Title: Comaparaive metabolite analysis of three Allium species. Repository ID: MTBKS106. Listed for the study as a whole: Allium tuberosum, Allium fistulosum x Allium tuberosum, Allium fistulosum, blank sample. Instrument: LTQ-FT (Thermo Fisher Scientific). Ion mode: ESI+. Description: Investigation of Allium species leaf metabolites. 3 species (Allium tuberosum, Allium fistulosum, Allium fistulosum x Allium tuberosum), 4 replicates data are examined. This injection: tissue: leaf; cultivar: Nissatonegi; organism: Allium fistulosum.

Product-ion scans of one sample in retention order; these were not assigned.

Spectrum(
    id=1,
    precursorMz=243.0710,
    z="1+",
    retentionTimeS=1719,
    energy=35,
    mass=[109.089, 147.032, 149.061, 183.111, 187.128, 197.111, 199.173, 200.971, 201.934, 214.164, 215.054, 216.265, 219.869, 225.180],
    intensity=[0.056, 0.138, 0.072, 0.122, 0.066, 0.102, 0.365, 0.069, 0.351, 0.190, 0.202, 0.067, 0.063, 1.000]
)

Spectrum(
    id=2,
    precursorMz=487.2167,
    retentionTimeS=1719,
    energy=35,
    mass=[249.045, 265.051, 266.227, 282.760, 325.118, 397.194, 398.948, 400.116, 440.957, 455.105, 469.133, 471.022, 472.074, 478.286],
    intensity=[0.098, 0.292, 0.077, 0.079, 0.202, 0.081, 0.818, 0.233, 0.071, 0.082, 0.427, 1.000, 0.178, 0.138]
)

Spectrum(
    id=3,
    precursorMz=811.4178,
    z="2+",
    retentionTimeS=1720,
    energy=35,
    mass=[666.058, 680.082, 681.025, 722.388, 722.997, 736.560, 737.522, 788.115, 793.270, 794.075, 1065.507, 1164.494, 1165.625, 1221.531],
    intensity=[0.110, 0.490, 0.117, 0.086, 0.087, 1.000, 0.245, 0.168, 0.069, 0.063, 0.073, 0.182, 0.108, 0.065]
)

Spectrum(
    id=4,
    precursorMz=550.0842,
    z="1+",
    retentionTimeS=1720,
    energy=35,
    mass=[202.155, 219.101, 348.127, 349.052, 388.876, 413.029, 420.864, 444.023, 453.072, 477.986, 517.940],
    intensity=[0.023, 0.174, 0.436, 0.034, 0.088, 0.652, 0.044, 0.064, 0.049, 0.365, 1.000]
)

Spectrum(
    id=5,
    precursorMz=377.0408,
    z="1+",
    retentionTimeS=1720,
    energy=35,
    mass=[308.034, 308.984],
    intensity=[0.373, 1.000]
)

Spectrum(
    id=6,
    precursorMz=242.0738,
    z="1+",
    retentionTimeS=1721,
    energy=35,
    mass=[166.095, 184.947, 195.975, 197.106, 201.059, 204.020, 206.114, 214.053, 219.096, 220.267, 221.108, 223.253, 224.193, 225.177],
    intensity=[0.183, 0.193, 0.225, 0.167, 0.618, 0.869, 0.216, 0.188, 0.186, 0.317, 0.756, 0.176, 1.000, 0.573]
)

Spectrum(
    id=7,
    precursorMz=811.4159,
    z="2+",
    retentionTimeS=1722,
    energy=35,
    mass=[666.057, 680.095, 680.914, 722.641, 728.048, 736.622, 737.533, 788.117, 793.227, 801.749, 1065.444, 1164.525, 1165.536, 1221.530],
    intensity=[0.121, 0.426, 0.080, 0.102, 0.057, 1.000, 0.133, 0.207, 0.080, 0.057, 0.063, 0.174, 0.094, 0.058]
)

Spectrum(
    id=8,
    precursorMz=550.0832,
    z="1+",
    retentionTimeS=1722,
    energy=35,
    mass=[219.108, 315.022, 348.102, 348.950, 388.874, 412.999, 421.006, 443.957, 453.096, 477.916, 517.983],
    intensity=[0.182, 0.024, 0.469, 0.036, 0.078, 0.724, 0.033, 0.073, 0.041, 0.452, 1.000]
)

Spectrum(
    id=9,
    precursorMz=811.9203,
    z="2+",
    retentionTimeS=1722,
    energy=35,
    mass=[666.277, 680.270, 681.109, 722.732, 723.505, 736.997, 737.889, 788.613, 793.729, 802.248, 1066.509, 1164.731, 1165.611, 1166.550],
    intensity=[0.087, 0.336, 0.176, 0.078, 0.050, 1.000, 0.097, 0.162, 0.071, 0.070, 0.049, 0.062, 0.124, 0.055]
)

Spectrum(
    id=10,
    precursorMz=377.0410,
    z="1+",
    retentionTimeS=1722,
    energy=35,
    mass=[307.926, 308.964],
    intensity=[0.333, 1.000]
)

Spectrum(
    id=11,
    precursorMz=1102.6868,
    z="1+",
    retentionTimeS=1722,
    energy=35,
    mass=[339.059, 485.302, 486.382, 607.407, 647.317, 648.292, 665.244, 666.268, 892.346, 893.422, 1043.356, 1044.544, 1083.565, 1084.696],
    intensity=[0.102, 0.193, 0.167, 0.095, 0.333, 0.213, 1.000, 0.872, 0.126, 0.102, 0.106, 0.200, 0.111, 0.408]
)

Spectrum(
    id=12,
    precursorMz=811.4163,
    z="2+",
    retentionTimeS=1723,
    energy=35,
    mass=[666.057, 679.826, 680.600, 722.516, 736.556, 737.495, 787.828, 788.559, 793.064, 994.445, 1065.500, 1164.555, 1165.502, 1221.533],
    intensity=[0.127, 0.255, 0.233, 0.093, 1.000, 0.203, 0.079, 0.135, 0.063, 0.051, 0.061, 0.153, 0.111, 0.060]
)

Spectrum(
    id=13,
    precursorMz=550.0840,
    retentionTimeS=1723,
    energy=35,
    mass=[179.128, 219.052, 348.138, 349.093, 388.874, 413.025, 420.808, 444.072, 452.941, 477.866, 517.911],
    intensity=[0.022, 0.135, 0.451, 0.029, 0.080, 0.633, 0.035, 0.062, 0.046, 0.380, 1.000]
)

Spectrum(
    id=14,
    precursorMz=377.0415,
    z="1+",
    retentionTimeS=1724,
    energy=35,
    mass=[307.914, 308.951],
    intensity=[0.324, 1.000]
)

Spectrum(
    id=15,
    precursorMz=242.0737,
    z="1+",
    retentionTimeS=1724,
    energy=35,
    mass=[167.108, 180.056, 181.108, 185.234, 189.158, 201.028, 201.861, 203.901, 206.092, 221.283, 224.180, 225.153, 228.052, 238.035],
    intensity=[0.145, 0.123, 0.131, 0.143, 0.149, 0.804, 0.117, 0.780, 0.233, 1.000, 0.834, 0.682, 0.301, 0.121]
)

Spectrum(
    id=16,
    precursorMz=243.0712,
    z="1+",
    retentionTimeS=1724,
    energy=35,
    mass=[79.067, 102.112, 108.938, 197.082, 198.093, 201.938, 215.259, 217.100, 220.144, 222.124, 225.156, 226.093, 233.914, 234.947],
    intensity=[0.074, 0.067, 0.079, 0.108, 0.094, 0.516, 0.195, 0.082, 0.096, 0.121, 1.000, 0.090, 0.287, 0.359]
)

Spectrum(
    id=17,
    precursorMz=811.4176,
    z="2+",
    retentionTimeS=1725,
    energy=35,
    mass=[666.101, 680.073, 681.014, 722.620, 736.326, 736.999, 787.840, 788.729, 793.981, 801.657, 1065.459, 1164.555, 1165.530, 1221.562],
    intensity=[0.201, 0.859, 0.175, 0.188, 0.987, 1.000, 0.169, 0.220, 0.131, 0.143, 0.151, 0.257, 0.190, 0.109]
)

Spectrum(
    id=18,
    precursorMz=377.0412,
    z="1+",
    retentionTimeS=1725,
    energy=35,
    mass=[308.124, 309.091],
    intensity=[0.422, 1.000]
)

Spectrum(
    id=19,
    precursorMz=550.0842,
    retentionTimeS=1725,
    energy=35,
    mass=[219.106, 348.138, 348.966, 388.842, 412.988, 420.825, 443.931, 453.123, 477.994, 517.896],
    intensity=[0.162, 0.389, 0.037, 0.082, 0.649, 0.040, 0.069, 0.047, 0.381, 1.000]
)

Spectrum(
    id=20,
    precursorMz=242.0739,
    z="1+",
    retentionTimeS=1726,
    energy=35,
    mass=[122.149, 142.946, 158.106, 181.139, 196.093, 200.225, 201.129, 204.046, 214.053, 220.137, 221.062, 224.283, 225.119, 230.105],
    intensity=[0.142, 0.147, 0.195, 0.138, 0.136, 0.136, 0.168, 0.235, 0.190, 0.304, 0.309, 0.715, 1.000, 0.181]
)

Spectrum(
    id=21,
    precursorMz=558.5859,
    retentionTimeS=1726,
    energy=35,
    mass=[456.393, 462.404, 465.802, 471.674, 472.418, 488.747, 502.884, 503.551, 509.406, 537.367, 543.288, 544.083, 546.276, 547.008],
    intensity=[0.097, 0.968, 0.144, 1.000, 0.027, 0.024, 0.027, 0.175, 0.089, 0.068, 0.029, 0.029, 0.045, 0.274]
)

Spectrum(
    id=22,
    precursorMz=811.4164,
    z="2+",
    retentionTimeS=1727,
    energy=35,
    mass=[666.055, 680.087, 681.001, 722.376, 723.102, 736.571, 737.496, 788.122, 789.007, 793.681, 1065.451, 1164.493, 1165.513, 1221.530],
    intensity=[0.099, 0.486, 0.115, 0.058, 0.082, 1.000, 0.187, 0.147, 0.047, 0.067, 0.068, 0.148, 0.108, 0.065]
)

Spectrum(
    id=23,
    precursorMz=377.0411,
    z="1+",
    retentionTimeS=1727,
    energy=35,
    mass=[307.934, 308.938],
    intensity=[0.292, 1.000]
)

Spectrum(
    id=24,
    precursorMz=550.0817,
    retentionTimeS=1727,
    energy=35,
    mass=[219.169, 348.150, 349.070, 388.966, 413.039, 420.837, 443.987, 453.087, 477.930, 517.867],
    intensity=[0.160, 0.420, 0.034, 0.084, 0.648, 0.030, 0.071, 0.047, 0.390, 1.000]
)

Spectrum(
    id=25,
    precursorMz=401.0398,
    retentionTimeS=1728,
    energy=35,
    mass=[170.953, 244.027, 313.051, 315.119, 325.653, 340.042, 357.370, 369.194, 372.968, 382.687, 383.332, 383.998, 385.035, 385.973],
    intensity=[0.074, 0.048, 0.121, 0.050, 0.088, 0.056, 0.048, 0.061, 0.048, 0.077, 0.090, 0.049, 1.000, 0.126]
)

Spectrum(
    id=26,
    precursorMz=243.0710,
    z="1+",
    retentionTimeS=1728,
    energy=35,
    mass=[144.114, 169.080, 177.216, 187.106, 199.056, 201.205, 202.027, 209.186, 215.251, 220.999, 222.089, 225.164, 226.092, 235.022],
    intensity=[0.144, 0.160, 0.326, 0.178, 0.201, 0.104, 1.000, 0.134, 0.241, 0.384, 0.179, 0.951, 0.163, 0.801]
)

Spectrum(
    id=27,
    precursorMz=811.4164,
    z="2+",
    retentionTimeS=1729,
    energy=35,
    mass=[666.107, 680.091, 680.989, 722.694, 736.330, 736.998, 788.131, 793.146, 793.988, 801.779, 1065.527, 1164.526, 1165.561, 1221.531],
    intensity=[0.195, 0.836, 0.194, 0.252, 0.814, 1.000, 0.273, 0.113, 0.087, 0.088, 0.130, 0.269, 0.155, 0.131]
)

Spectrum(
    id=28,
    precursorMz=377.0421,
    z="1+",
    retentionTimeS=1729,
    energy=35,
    mass=[307.935, 308.922],
    intensity=[0.303, 1.000]
)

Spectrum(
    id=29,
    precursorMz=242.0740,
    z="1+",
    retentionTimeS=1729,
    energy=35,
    mass=[148.842, 186.093, 196.072, 199.075, 201.026, 203.985, 206.044, 214.019, 223.211, 224.240, 225.145, 230.124, 232.855, 236.727],
    intensity=[0.071, 0.092, 0.102, 0.075, 0.274, 0.120, 0.159, 0.083, 0.149, 0.599, 1.000, 0.221, 0.073, 0.135]
)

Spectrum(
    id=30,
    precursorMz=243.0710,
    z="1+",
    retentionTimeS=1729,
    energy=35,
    mass=[142.927, 157.034, 184.976, 197.226, 199.104, 202.019, 209.137, 211.136, 214.995, 218.985, 221.970, 225.155, 226.198, 231.115],
    intensity=[0.119, 0.162, 0.132, 0.116, 0.427, 0.345, 0.131, 0.177, 0.382, 0.144, 0.201, 1.000, 0.184, 0.201]
)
